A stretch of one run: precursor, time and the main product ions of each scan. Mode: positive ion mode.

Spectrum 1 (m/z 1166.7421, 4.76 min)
strong (>30%): 559.375 577.386 595.395 596.399
medium (5-30%): 495.324 513.333 514.338 541.365 560.379 578.389 594.341 597.401 618.374
weak (<5%): 187.110 205.121 424.323 496.327 531.343 542.369 561.384 579.389 617.378

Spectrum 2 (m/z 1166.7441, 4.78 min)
strong (>30%): 559.375 577.385 595.395 596.399
medium (5-30%): 495.322 513.333 514.339 541.365 560.378 578.387 597.401 618.375
weak (<5%): 205.121 337.253 496.327 531.346 542.368 561.384 579.393 594.345 617.378

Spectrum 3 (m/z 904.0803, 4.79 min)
strong (>30%): 617.378 618.381
medium (5-30%): 513.334 559.375 560.379 577.384 595.397 596.400 619.384 633.343
weak (<5%): 159.077 205.122 495.324 514.333 531.345 541.367 542.368 578.388 597.397 634.350

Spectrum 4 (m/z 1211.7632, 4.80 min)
strong (>30%): 617.377 618.378
medium (5-30%): 619.380
weak (<5%): 595.394 620.382

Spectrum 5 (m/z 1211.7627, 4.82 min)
strong (>30%): 617.377 618.378
medium (5-30%): 619.380
weak (<5%): 595.393 612.362 620.383

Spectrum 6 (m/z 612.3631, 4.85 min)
strong (>30%): 159.078 612.362
medium (5-30%): 104.052 113.070 114.056 160.083 175.087 176.104 220.094 221.094 227.103 228.100 337.254 355.269
weak (<5%): 106.048 110.072 133.096 147.116 160.123 177.102 182.093 187.109 201.126 203.085 205.059 219.141 222.099 319.252 338.257 373.283 410.309 442.292 495.319 555.380 566.320 582.354

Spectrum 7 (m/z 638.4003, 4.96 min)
strong (>30%): 142.088 231.101 248.126
medium (5-30%): 86.095 113.071 114.055 114.075 116.072 141.066 143.090 159.078 185.092 187.110 202.084 213.089 230.116 232.103 249.126 319.239 337.253 355.264 442.297 444.313 470.323 495.324 631.393
weak (<5%): 115.087 147.119 160.060 173.091 195.117 338.252 426.299 443.302 469.336 496.321

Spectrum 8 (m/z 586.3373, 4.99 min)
strong (>30%): 116.072 152.071 168.066 175.114 196.063 197.066 198.068 199.152 241.165 309.260 319.248 337.255 338.258 500.288 550.310 551.319 584.300
medium (5-30%): 105.070 123.079 129.102 147.120 149.131 173.095 173.130 179.043 211.152 215.183 237.165 251.183 339.266 355.262 356.270 414.263 522.331 547.370 562.320

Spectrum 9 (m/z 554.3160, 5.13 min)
strong (>30%): 118.033 136.078 146.027 165.057 182.083 337.253 355.265 552.327
medium (5-30%): 76.021 120.027 120.081 121.084 121.104 122.029 123.042 133.101 137.081 161.134 166.087 175.148 183.084 185.138 199.149 211.149 217.157 242.206 267.176 309.264 319.243 356.280 373.273 431.269 518.284 518.321 536.332 537.359

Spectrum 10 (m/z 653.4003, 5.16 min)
strong (>30%): 116.069 120.078 146.047 159.120 174.078 227.144 355.267 426.306 456.314 534.343
medium (5-30%): 123.039 136.078 144.067 144.830 170.065 173.094 176.043 207.178 227.184 242.111 245.116 248.092 263.126 263.181 264.129 319.243 337.271 380.301 439.296 445.322 457.305 475.329 486.314 522.350 554.330 599.370

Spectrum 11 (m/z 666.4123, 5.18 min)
strong (>30%): 159.093
medium (5-30%): 155.084 160.096 185.095 187.088 188.073 219.143 337.252 355.261 495.329 513.353 514.355 523.334 531.362 532.357 541.346 549.373 550.375 552.320 559.351 577.360 578.359 664.363
weak (<5%): 130.069 144.062 146.057 189.076 209.131 261.114 271.217 356.267 412.284 444.302 495.271 543.345 560.367

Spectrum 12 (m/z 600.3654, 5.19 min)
strong (>30%): 182.094 228.100 600.362
medium (5-30%): 110.071 138.104 154.061 156.076 183.100 227.107 229.105 582.354
weak (<5%): 93.042 95.066 157.108 160.099 185.112 192.076 200.096 208.939 210.095 223.146 514.316 528.341 555.370 583.357

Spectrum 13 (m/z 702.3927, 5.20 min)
strong (>30%): 702.392
medium (5-30%): 295.093 430.294 557.357 613.347 656.351
weak (<5%): 112.038 227.105 228.108 251.103 266.078 273.113 296.095 413.274 431.300 511.315 523.318 538.324 558.363 559.368 567.308 569.358 570.359 584.368 585.373 612.364 614.349 615.353 657.353 658.356 658.407 684.377 685.382

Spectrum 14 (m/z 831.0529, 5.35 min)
strong (>30%): 544.362 545.365 617.356
medium (5-30%): 188.073 205.099 468.352 486.359 487.363 504.373 541.340 559.353 560.361 577.365 578.371 595.369 596.374 618.360
weak (<5%): 86.093 132.103 159.092 338.256 355.263 469.354 505.373 522.379 523.373 542.350 546.363 561.365 606.312 619.359

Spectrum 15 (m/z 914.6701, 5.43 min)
strong (>30%): 132.103 468.349 486.359 487.363
medium (5-30%): 86.095 337.256 469.353 488.367 504.369 505.372 522.380
weak (<5%): 133.104 319.238 338.258 355.268 440.354 523.380

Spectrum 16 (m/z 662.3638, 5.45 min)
strong (>30%): 182.095 228.100
medium (5-30%): 110.072 136.052 182.057 198.078 229.105 337.255
weak (<5%): 139.039 147.117 152.073 159.119 161.135 162.081 173.136 177.128 183.096 185.134 187.150 199.079 201.089 211.153 215.183 227.145 230.103 355.265 356.264 506.326 534.318 535.323 544.361 552.331 600.319 601.331 616.287

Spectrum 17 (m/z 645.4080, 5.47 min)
strong (>30%): 645.409
medium (5-30%): 643.426
weak (<5%): 119.085 120.082 125.108 145.104 147.117 155.087 159.116 161.131 165.132 166.091 169.100 175.114 188.155 198.081 199.155 201.090 215.190 224.097 228.097 251.182 256.138 270.101 319.255 412.285 477.366 494.347 510.330 512.331 530.350 562.349 567.881 574.249 577.822 599.373

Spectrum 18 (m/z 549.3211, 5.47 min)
strong (>30%): 159.119 166.088 254.050 317.082 319.244 337.255 338.257 355.268 546.366 547.370
medium (5-30%): 132.104 133.062 147.117 150.057 156.077 160.117 161.135 173.134 175.152 177.128 241.160 271.077 304.171 309.262 318.085 336.172 336.678 354.286 372.296 442.295 493.200 504.302 504.791 510.329 544.360 545.367

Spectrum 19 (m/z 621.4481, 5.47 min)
strong (>30%): 187.110 540.007
medium (5-30%): 86.095 127.086 149.132 156.104 173.132 233.152 289.947 319.244 329.959 331.956 337.253 338.254 351.963 353.955 354.944 355.267 373.967 393.973 413.975 415.976 416.958 455.990 475.995 477.992 523.350 524.356 541.010 541.372 542.370 558.018
weak (<5%): 352.941 391.972 408.331 618.367

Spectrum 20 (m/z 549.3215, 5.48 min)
strong (>30%): 156.079 159.116 161.134 254.051 317.083 327.167 337.255 355.266 546.368
medium (5-30%): 133.060 147.116 149.135 166.088 173.134 177.129 182.029 199.150 209.137 211.008 211.151 227.142 269.193 271.080 304.166 309.260 319.242 336.174 338.252 354.283 356.262 373.274 504.294 510.337 513.801 544.358 547.370

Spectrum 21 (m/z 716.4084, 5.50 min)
strong (>30%): 716.407
medium (5-30%): 600.328 714.327
weak (<5%): 85.061 104.056 146.054 166.096 174.077 176.079 208.100 234.056 243.078 277.089 295.234 324.052 329.154 337.255 355.262 380.315 389.232 456.316 504.319 510.321 511.315 520.333 576.847 601.331 617.306 645.414 650.087 657.471 670.364 671.363 673.373 712.444 714.412

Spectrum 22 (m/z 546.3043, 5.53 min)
strong (>30%): 413.270 544.363
medium (5-30%): 112.037 116.073 156.030 161.136 414.274 431.276 544.307 546.307
weak (<5%): 110.070 121.084 135.117 159.077 191.142 195.128 199.146 210.135 252.186 254.057 257.200 271.076 288.180 290.681 315.195 317.090 319.199 319.238 327.279 328.192 337.268 355.260 395.286 411.252 412.286 484.300

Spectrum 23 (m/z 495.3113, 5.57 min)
strong (>30%): 146.026 159.119 161.133 209.063 319.244 337.257 338.257 355.267 356.275
medium (5-30%): 109.102 119.086 120.011 121.890 135.118 147.118 149.136 162.138 163.154 174.025 175.110 191.057 199.150 200.156 213.163 225.166 243.172 251.182 255.180 273.133 309.259 310.263 320.246 340.883 367.218 372.291 373.282

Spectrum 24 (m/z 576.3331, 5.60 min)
strong (>30%): 188.072 205.100 576.334
medium (5-30%): 145.103 159.093 175.150 189.077 321.260 339.270 500.298 543.360
weak (<5%): 81.069 95.084 133.103 135.117 146.059 147.117 149.133 159.119 161.133 171.117 173.134 185.135 199.150 201.163 206.103 211.149 225.168 241.201 255.213 259.210 322.263 340.269 431.281 484.301 544.360

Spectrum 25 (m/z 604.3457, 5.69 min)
strong (>30%): 604.346
medium (5-30%): 196.060 214.070 431.279 449.289 486.318
weak (<5%): 152.071 168.063 182.097 197.064 215.073 228.102 229.106 337.258 413.260 414.270 432.283 433.281 450.298 468.316 487.325 566.358 584.372 585.368 601.376 602.379

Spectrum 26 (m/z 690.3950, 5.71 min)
strong (>30%): 254.114 300.122
medium (5-30%): 182.094 210.131 228.101 301.127 626.328 690.404
weak (<5%): 110.071 136.050 159.118 182.055 183.097 229.103 255.122 282.112 313.056 321.261 337.251 582.355 627.323 672.399 687.400

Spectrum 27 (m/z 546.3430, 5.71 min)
strong (>30%): 544.363
medium (5-30%): 146.049 146.083 161.133 174.079 337.254 355.260
weak (<5%): 93.070 100.038 120.083 121.101 123.041 130.051 132.097 136.078 147.118 149.135 159.117 165.129 173.134 182.085 185.137 195.099 201.165 225.170 227.100 228.103 241.199 253.194 293.118 311.123 335.245 356.268 389.185 499.305 528.340

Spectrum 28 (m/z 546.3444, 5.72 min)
strong (>30%): 544.360
medium (5-30%): 136.082 146.082 159.117 173.138 199.150 337.257
weak (<5%): 95.083 100.041 102.054 128.073 145.103 146.044 147.118 161.138 164.070 165.054 174.077 177.130 182.082 185.137 197.141 227.151 228.096 237.165 239.179 269.199 290.693 319.242 338.260 355.276 412.289 544.307

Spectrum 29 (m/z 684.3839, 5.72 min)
strong (>30%): 682.356 684.380
medium (5-30%): 158.119 564.330 592.321
weak (<5%): 86.096 182.096 228.099 300.126 313.053 424.286 442.298 443.294 565.328 593.323 626.332 627.326

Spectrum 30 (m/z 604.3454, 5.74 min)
strong (>30%): 604.347
medium (5-30%): 148.043 196.060 214.071 216.033 337.257 413.271 431.277 432.280 449.289 486.320 488.279 489.285
weak (<5%): 150.043 152.068 161.138 168.064 183.044 185.139 217.031 228.103 320.244 338.258 355.266 414.273 433.282 447.260 448.264 463.238 487.323 490.279 544.377 586.248 588.289 589.307 601.389

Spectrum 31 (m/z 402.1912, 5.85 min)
strong (>30%): 260.093 402.192
medium (5-30%): 115.961 143.107 183.080 189.130 208.104 261.092 264.057 266.284 287.162 288.062
weak (<5%): 90.974 121.105 157.106 210.124 256.048 261.074 269.066 332.153 347.098

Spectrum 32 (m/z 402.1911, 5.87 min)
strong (>30%): 260.090 402.187
medium (5-30%): 117.051 143.088 148.042 159.095 182.097 184.078 220.068 261.090 281.023 332.153 355.204 393.974
weak (<5%): 121.087 232.117 238.132

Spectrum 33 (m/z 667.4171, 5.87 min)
strong (>30%): 120.080 142.088
medium (5-30%): 86.095 121.086 143.091 187.109 231.100 259.134 277.142 337.258 474.338 475.339 502.336 520.347 538.348
weak (<5%): 98.094 103.053 113.069 132.101 159.083 161.135 175.149 229.099 231.140 262.148 279.141 279.174 355.276 391.136 456.331 468.362 476.327 492.355 501.378 539.346 540.862

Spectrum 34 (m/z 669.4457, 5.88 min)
strong (>30%): 120.081 142.086
medium (5-30%): 86.101 114.055 121.084 231.100 259.130 279.172 456.324 474.336 492.347 502.342
weak (<5%): 90.052 122.104 123.102 132.103 134.024 143.090 158.096 173.092 187.116 226.956 228.103 258.006 267.145 271.210 277.141 337.255 355.266 373.274 420.311 513.336 539.354 591.363 666.385 667.368

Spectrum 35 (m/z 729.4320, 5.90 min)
strong (>30%): 120.081 192.104 456.320
medium (5-30%): 103.054 121.084 146.045 165.057 166.089 174.077 176.077 202.123 254.083 293.115 296.115 319.245 321.145 337.253 474.324 475.344 484.321 492.334 502.331 503.334 520.339 538.355 693.413
weak (<5%): 159.119 161.135 201.061 201.089 256.183 355.260 528.365 547.399 573.363 590.335

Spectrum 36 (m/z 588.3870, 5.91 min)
strong (>30%): 588.388
weak (<5%): 133.099 148.043 158.120 159.116 161.130 175.096 337.249 338.256 556.361 557.364

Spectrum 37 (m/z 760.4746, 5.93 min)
strong (>30%): 690.433 691.435
medium (5-30%): 182.095 228.100 300.158 512.325 588.375 600.361 631.366 672.426 692.435 760.476
weak (<5%): 102.057 141.098 154.060 162.940 197.128 228.144 356.265 366.137 426.159 431.289 450.841 458.308 484.308 493.208 511.306 560.323 574.386 615.313 621.373 632.367 646.401 655.418 693.434 734.333

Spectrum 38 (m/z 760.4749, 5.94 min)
strong (>30%): 182.094 300.161 690.433 691.433
medium (5-30%): 132.104 133.101 138.108 158.961 228.098 228.140 301.163 337.263 338.260 372.303 430.278 440.809 453.270 546.326 572.371 574.339 600.359 631.381 654.425 672.424 692.434 693.443 760.466
weak (<5%): 154.070 161.135 183.086 268.849 588.385 601.348 646.424 701.291 757.437

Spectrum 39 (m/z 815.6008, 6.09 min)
strong (>30%): 369.281 387.291 388.295
medium (5-30%): 159.117 337.255 355.266 357.281 370.287 405.302
weak (<5%): 147.118 161.135 173.133 209.156 215.149 221.157 319.247 338.258 356.272 358.286 389.299 406.305 423.313 445.289

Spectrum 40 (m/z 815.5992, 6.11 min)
strong (>30%): 369.282 387.291
medium (5-30%): 147.120 159.119 161.135 173.133 319.249 337.254 338.258 355.269 370.282 388.297 813.423
weak (<5%): 109.099 115.074 131.088 132.966 152.071 160.120 187.112 199.148 205.117 211.146 213.165 249.189 296.250 335.143 356.263 357.278 358.277 369.203 389.294 405.301 424.313 612.296 618.281

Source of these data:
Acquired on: maXis
This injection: material: synthetic conjugated bile acid mixture (bile acids CA, CDCA, DCA, HDCA, UDCA, muricholic acids with amino acids); method: maXis Q-ToF LC-MS/MS; run type: standard
Dataset: Synthetic Conjugated Bile Acid Mixtures qtof
